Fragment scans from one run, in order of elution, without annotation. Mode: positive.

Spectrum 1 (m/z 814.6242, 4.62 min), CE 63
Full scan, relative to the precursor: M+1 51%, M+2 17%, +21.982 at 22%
[
109.0998 = 5
112.8945 = 11
113.1058 = 4
114.8921 = 5
124.9983 = 16
146.9801 = 6
184.0715 = 100
185.0746 = 9
415.2784 = 5
437.2598 = 7
]

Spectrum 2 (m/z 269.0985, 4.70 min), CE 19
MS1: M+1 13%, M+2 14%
[
112.8939 = 58
113.1054 = 99
114.1006 = 33
115.0843 = 100
121.0287 = 41
122.9211 = 38
127.0847 = 55
130.1318 = 72
140.1161 = 45
141.0989 = 41
153.0454 = 58
159.0453 = 47
180.0179 = 60
182.0548 = 52
202.0861 = 61
222.0298 = 59
261.1243 = 32
269.0979 = 61
]

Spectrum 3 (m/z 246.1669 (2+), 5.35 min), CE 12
[
113.1056 = 23
114.1265 = 15
115.0853 = 12
124.0856 = 32
130.1322 = 18
142.1568 = 13
240.1769 = 55
241.1453 = 52
242.1273 = 22
242.1962 = 17
242.2808 = 100
243.2275 = 12
243.2844 = 27
246.1666 = 24
252.1594 = 54
254.1932 = 21
255.2254 = 68
257.1979 = 12
]

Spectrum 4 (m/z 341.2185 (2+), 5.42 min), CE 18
[
104.1168 = 12
113.1056 = 28
115.0848 = 17
130.1322 = 67
202.0860 = 14
238.1078 = 26
265.1194 = 20
332.1587 = 18
334.1757 = 42
336.1550 = 57
337.1569 = 11
338.2602 = 13
341.2181 = 54
346.1752 = 17
350.1708 = 100
351.1720 = 22
351.2019 = 12
354.2567 = 22
]

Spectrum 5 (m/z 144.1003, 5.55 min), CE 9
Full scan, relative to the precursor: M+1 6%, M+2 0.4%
[
103.9538 = 1
144.1005 = 100
]

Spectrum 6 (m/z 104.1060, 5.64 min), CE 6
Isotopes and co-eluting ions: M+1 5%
[
102.0532 = 7
102.0754 = 2
102.0903 = 4
102.1263 = 32
104.1053 = 100
]

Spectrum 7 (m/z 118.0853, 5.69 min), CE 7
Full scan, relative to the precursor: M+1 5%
[
118.0853 = 100
118.1431 = 5
]

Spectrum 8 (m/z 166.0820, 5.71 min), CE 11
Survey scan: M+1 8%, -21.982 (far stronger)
[
111.0418 = 4
118.0849 = 100
119.0870 = 5
152.0659 = 6
158.0615 = 4
166.0822 = 40
]

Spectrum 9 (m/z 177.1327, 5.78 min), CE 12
[
113.1056 = 5
114.1005 = 5
118.0846 = 100
119.0872 = 5
130.1333 = 3
140.0661 = 27
142.0963 = 4
147.0753 = 4
]

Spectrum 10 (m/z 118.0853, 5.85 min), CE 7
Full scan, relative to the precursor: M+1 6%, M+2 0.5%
[
118.0859 = 100
118.1438 = 3
]

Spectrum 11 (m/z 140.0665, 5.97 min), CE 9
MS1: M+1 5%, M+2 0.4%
[
140.0663 = 100
]

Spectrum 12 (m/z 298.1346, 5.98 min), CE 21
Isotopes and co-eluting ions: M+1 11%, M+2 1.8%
[
102.0917 = 4
107.0475 = 3
130.1320 = 4
140.0645 = 4
144.0611 = 5
156.0609 = 7
173.1723 = 5
177.0618 = 28
198.0697 = 8
204.8955 = 4
215.0938 = 10
216.0939 = 9
221.0336 = 4
227.0974 = 100
228.0968 = 5
286.2645 = 3
296.3293 = 24
298.1349 = 66
]

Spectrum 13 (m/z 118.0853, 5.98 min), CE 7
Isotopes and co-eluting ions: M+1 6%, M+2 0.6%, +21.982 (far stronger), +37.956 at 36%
[
116.1064 = 1
118.0846 = 100
]

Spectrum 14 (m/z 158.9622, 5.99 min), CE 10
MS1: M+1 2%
[
112.0483 = 9
116.0453 = 51
117.0476 = 11
122.0929 = 20
131.0448 = 13
140.0638 = 13
141.0673 = 7
156.0395 = 100
]

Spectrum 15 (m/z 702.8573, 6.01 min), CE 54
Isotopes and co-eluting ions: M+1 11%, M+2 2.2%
[
140.0666 = 3
144.9917 = 3
158.9619 = 38
190.0486 = 92
191.0518 = 8
192.0429 = 4
226.9482 = 8
448.3372 = 10
515.3772 = 100
516.3793 = 28
517.3829 = 6
637.3759 = 9
638.3868 = 5
]

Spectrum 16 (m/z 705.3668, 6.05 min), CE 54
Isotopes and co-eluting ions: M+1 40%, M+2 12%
[
144.9913 = 5
158.9624 = 30
190.0486 = 84
191.0516 = 6
192.0448 = 6
226.9504 = 5
448.3401 = 8
515.3770 = 100
516.3801 = 36
517.3835 = 9
637.3794 = 11
638.3787 = 3
]

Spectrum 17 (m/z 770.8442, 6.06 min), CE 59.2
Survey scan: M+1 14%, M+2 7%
[
112.0744 = 6
158.9623 = 88
190.0482 = 88
191.0509 = 8
226.9493 = 28
448.3363 = 7
515.3763 = 100
516.3817 = 28
517.3826 = 7
518.3873 = 3
637.3793 = 14
747.9310 = 3
]

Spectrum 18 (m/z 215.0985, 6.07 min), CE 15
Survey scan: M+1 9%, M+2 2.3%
[
144.0614 = 3
215.0979 = 100
]

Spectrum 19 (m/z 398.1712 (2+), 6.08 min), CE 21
[
100.1088 = 40
115.0846 = 42
158.9625 = 55
173.1734 = 39
190.0474 = 100
215.0968 = 74
322.3398 = 44
391.1983 = 71
392.1970 = 60
392.3520 = 40
393.2019 = 61
405.2109 = 58
406.2393 = 98
407.1915 = 39
408.2635 = 48
409.2995 = 46
515.3737 = 78
637.3785 = 72
]

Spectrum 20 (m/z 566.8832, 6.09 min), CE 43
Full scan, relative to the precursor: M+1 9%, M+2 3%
[
111.0894 = 10
113.1051 = 5
116.0879 = 4
130.1320 = 16
136.0826 = 5
158.9622 = 100
164.9929 = 7
177.0988 = 6
190.0498 = 5
210.0480 = 4
226.9491 = 16
232.9067 = 4
270.2234 = 5
309.1429 = 5
423.7432 = 4
554.4160 = 5
561.3914 = 4
563.3596 = 11
]

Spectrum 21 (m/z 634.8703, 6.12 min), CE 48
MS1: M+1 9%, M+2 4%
[
112.0740 = 5
113.1053 = 7
115.0847 = 7
130.1304 = 5
131.1118 = 4
144.9918 = 4
158.9623 = 88
190.0489 = 88
191.0508 = 9
192.0421 = 5
226.9495 = 24
412.3151 = 8
430.3242 = 6
448.3374 = 9
515.3764 = 100
516.3799 = 24
620.3933 = 4
625.4497 = 5
]

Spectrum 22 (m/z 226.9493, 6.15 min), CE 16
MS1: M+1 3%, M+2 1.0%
[
118.0205 = 23
137.1039 = 72
147.1583 = 24
158.9627 = 100
160.9681 = 5
169.0945 = 13
210.1678 = 20
224.1209 = 16
225.1292 = 25
]

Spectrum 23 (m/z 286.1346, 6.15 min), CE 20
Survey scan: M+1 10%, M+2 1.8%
[
114.0905 = 1
128.1143 = 1
130.1307 = 1
144.0614 = 2
150.0750 = 2
153.1024 = 1
158.9618 = 1
177.0598 = 3
197.0880 = 4
198.0724 = 3
215.0985 = 15
216.1014 = 1
227.0973 = 7
249.0568 = 1
269.1057 = 1
279.1329 = 1
283.2197 = 2
286.1350 = 100
]

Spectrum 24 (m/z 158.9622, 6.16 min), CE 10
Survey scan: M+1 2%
[
111.0430 = 16
112.0482 = 23
113.0342 = 24
113.1053 = 58
116.0440 = 100
117.0465 = 39
157.1397 = 25
]

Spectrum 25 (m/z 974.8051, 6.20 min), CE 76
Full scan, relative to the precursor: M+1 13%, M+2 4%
[
158.9622 = 100
159.9652 = 7
226.9489 = 76
227.9522 = 5
]

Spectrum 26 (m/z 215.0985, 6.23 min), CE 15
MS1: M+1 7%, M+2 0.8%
[
144.0602 = 3
215.0987 = 100
]

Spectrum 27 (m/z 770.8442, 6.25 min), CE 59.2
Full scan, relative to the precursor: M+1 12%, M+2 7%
[
113.1056 = 5
115.0846 = 5
130.1313 = 5
158.9621 = 100
159.9649 = 4
165.0969 = 3
176.0621 = 5
190.0478 = 4
226.9489 = 29
249.0553 = 3
307.1647 = 4
730.4708 = 4
748.4714 = 3
760.4651 = 3
762.4905 = 4
]

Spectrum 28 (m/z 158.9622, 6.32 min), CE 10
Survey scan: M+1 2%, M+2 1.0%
[
111.0414 = 20
111.0775 = 23
112.0446 = 12
116.0453 = 100
127.1303 = 14
132.0778 = 10
140.0677 = 19
143.1513 = 24
144.0737 = 9
148.9764 = 20
156.1494 = 13
157.0749 = 8
157.1412 = 22
157.1666 = 8
]

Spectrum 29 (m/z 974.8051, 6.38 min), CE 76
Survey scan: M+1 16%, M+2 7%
[
156.1470 = 3
158.9625 = 100
164.9179 = 5
216.9165 = 4
226.9487 = 83
227.9531 = 4
232.9044 = 7
]

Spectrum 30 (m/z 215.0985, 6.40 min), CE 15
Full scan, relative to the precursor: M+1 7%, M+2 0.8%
[
144.0613 = 3
215.0979 = 100
]

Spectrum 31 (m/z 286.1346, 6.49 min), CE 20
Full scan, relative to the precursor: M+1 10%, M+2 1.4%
[
100.0737 = 2
113.1053 = 10
115.0870 = 2
126.0999 = 2
130.1322 = 2
135.0077 = 2
147.1003 = 2
149.0149 = 2
167.0761 = 2
197.0866 = 3
198.0735 = 3
215.0966 = 19
227.0975 = 8
261.1209 = 2
279.1360 = 4
280.1352 = 3
283.2184 = 9
286.1343 = 100
]

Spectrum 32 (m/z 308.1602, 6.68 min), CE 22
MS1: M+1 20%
[
115.0850 = 4
144.0614 = 10
180.0605 = 8
186.0714 = 7
198.0714 = 25
216.0819 = 30
265.1183 = 4
301.1338 = 100
302.1405 = 11
305.1107 = 4
308.1605 = 12
]

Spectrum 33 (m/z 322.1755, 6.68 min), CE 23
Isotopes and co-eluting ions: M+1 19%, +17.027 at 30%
[
144.0615 = 7
180.0603 = 8
198.0712 = 20
216.0817 = 16
301.1338 = 61
302.1408 = 8
319.1447 = 100
320.1562 = 22
322.1758 = 8
]

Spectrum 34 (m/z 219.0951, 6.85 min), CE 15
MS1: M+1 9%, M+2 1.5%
[
129.0638 = 4
147.0747 = 11
201.0843 = 4
215.0981 = 100
216.1010 = 10
219.0950 = 32
]

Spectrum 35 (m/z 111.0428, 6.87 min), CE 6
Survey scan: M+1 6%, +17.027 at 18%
[
100.0214 = 1
100.0765 = 1
103.0605 = 1
104.0680 = 10
105.0716 = 2
106.0266 = 1
107.0583 = 1
108.0782 = 1
109.0789 = 1
111.0432 = 100
]

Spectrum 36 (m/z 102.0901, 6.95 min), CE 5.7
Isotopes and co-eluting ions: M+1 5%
[
100.1121 = 1
102.0900 = 100
]

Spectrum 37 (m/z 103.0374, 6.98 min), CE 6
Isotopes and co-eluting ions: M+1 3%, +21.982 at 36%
[
100.0786 = 6
100.1117 = 15
103.0371 = 100
]

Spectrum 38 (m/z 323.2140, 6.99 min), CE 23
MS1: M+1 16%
[
100.0739 = 4
103.0365 = 7
111.0912 = 3
113.1055 = 3
162.1104 = 100
163.1135 = 10
202.0880 = 3
265.1182 = 3
320.1603 = 17
]

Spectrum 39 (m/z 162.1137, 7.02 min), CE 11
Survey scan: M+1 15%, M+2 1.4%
[
102.0905 = 6
103.0377 = 29
103.0753 = 1
103.0929 = 1
104.0409 = 1
162.1121 = 100
]

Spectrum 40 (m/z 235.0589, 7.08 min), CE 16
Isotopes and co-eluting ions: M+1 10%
[
114.0533 = 5
124.0744 = 5
142.0843 = 39
229.1521 = 100
230.1552 = 13
]

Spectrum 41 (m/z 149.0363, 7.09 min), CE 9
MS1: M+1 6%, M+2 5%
[
102.0901 = 23
103.0378 = 100
146.1159 = 29
149.0362 = 4
]

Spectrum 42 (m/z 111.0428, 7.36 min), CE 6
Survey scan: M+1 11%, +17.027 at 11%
[
100.0484 = 1
101.0343 = 1
102.0511 = 2
104.0565 = 1
105.0677 = 1
107.0590 = 1
109.0612 = 3
109.0729 = 4
111.0424 = 100
]

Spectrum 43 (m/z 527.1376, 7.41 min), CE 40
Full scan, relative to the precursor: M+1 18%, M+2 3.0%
[
100.0744 = 5
113.1053 = 4
115.0846 = 9
127.0835 = 4
143.0795 = 8
155.0787 = 7
177.0215 = 3
184.1413 = 4
191.0375 = 100
192.0401 = 7
238.1072 = 6
266.1008 = 7
282.2732 = 3
]

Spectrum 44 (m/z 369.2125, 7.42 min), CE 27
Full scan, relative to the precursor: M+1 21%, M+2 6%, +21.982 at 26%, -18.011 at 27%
[
100.0749 = 4
104.1057 = 4
113.1057 = 4
115.0852 = 9
135.0083 = 4
158.1270 = 4
166.0607 = 6
191.0376 = 20
202.0873 = 4
203.0508 = 10
238.1071 = 9
266.1008 = 8
279.1338 = 4
281.1497 = 4
305.0796 = 15
347.0910 = 6
365.1017 = 100
366.1047 = 13
]

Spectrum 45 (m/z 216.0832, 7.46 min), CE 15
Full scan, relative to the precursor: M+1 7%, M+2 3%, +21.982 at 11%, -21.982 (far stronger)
[
115.0843 = 7
122.0692 = 5
124.0849 = 10
130.0479 = 5
134.0942 = 7
142.0468 = 10
142.0840 = 5
144.0612 = 10
159.0771 = 11
159.1104 = 5
160.0731 = 7
166.0606 = 8
176.0714 = 9
177.0728 = 5
181.1060 = 8
184.0577 = 5
212.0914 = 6
216.0818 = 100
]

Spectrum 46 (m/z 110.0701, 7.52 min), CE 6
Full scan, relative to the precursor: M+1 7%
[
107.0583 = 1
110.0701 = 100
]

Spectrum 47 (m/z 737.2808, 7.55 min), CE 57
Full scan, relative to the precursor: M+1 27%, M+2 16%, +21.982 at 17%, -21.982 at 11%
[
239.1031 = 11
261.0860 = 100
262.0881 = 8
263.0834 = 4
]

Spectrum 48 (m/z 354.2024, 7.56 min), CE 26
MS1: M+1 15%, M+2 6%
[
100.0743 = 6
113.1065 = 5
116.0680 = 3
116.1051 = 38
117.1075 = 3
131.1162 = 8
135.0084 = 5
141.1008 = 6
155.0794 = 4
238.1079 = 5
239.1035 = 100
240.1071 = 9
241.0999 = 6
265.1185 = 8
266.1037 = 8
279.1331 = 7
316.1655 = 4
350.1703 = 9
]

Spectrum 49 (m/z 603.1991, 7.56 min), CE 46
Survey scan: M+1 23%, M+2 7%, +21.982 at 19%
[
113.1052 = 5
115.0847 = 5
143.0790 = 6
155.0781 = 4
157.1318 = 4
195.0636 = 7
202.0886 = 3
238.1089 = 5
239.1045 = 5
261.0852 = 100
262.0880 = 12
263.0794 = 3
266.1020 = 4
283.0668 = 12
365.1026 = 22
366.1035 = 7
]

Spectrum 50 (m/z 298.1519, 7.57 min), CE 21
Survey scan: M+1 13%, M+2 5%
[
100.0747 = 4
116.0690 = 3
128.0688 = 5
157.1325 = 7
158.1333 = 3
176.0725 = 5
225.1210 = 5
238.1076 = 4
239.1037 = 17
261.0853 = 100
262.0893 = 13
263.0827 = 7
281.1473 = 3
]

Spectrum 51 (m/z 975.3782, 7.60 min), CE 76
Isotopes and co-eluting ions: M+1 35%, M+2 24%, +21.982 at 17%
[
239.1037 = 13
261.0855 = 100
262.0872 = 9
263.0818 = 4
]

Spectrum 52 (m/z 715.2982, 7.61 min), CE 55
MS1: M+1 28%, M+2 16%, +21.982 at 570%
[
131.1161 = 4
239.1038 = 100
240.1068 = 10
241.1022 = 3
]

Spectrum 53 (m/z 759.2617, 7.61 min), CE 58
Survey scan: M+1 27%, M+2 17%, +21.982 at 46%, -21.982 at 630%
[
261.0857 = 100
262.0880 = 9
263.0825 = 5
283.0671 = 16
]

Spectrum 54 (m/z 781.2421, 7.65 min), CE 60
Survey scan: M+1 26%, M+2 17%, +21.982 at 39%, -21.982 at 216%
[
261.0847 = 13
283.0674 = 100
284.0702 = 9
285.0644 = 4
]

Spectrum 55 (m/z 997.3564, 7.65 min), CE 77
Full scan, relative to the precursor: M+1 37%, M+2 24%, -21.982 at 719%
[
261.0858 = 100
262.0878 = 9
263.0821 = 3
283.0668 = 13
]

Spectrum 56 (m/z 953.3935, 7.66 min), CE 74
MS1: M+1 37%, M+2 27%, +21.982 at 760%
[
239.1033 = 100
240.1055 = 13
241.1035 = 4
261.0846 = 11
283.0670 = 22
]

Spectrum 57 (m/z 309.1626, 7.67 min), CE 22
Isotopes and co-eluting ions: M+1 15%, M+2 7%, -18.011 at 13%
[
157.1315 = 10
261.0854 = 100
262.0875 = 10
263.0818 = 3
]

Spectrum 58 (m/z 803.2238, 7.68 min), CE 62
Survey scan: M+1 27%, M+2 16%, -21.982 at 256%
[
261.0836 = 8
283.0668 = 100
284.0687 = 9
285.0639 = 5
]

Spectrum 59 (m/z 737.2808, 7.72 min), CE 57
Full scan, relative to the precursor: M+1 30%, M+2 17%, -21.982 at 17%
[
239.1030 = 11
261.0862 = 100
262.0865 = 11
283.0671 = 3
]

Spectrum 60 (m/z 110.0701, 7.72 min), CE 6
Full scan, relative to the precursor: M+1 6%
[
109.0762 = 1
110.0702 = 100
]

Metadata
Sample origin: Homo sapiens
Acquired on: Agilent 6550 QTOF
Sample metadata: material: follicular fluid; method: HILIC positive mode; sample source: Follicular fluid; fertility status: Control
Project: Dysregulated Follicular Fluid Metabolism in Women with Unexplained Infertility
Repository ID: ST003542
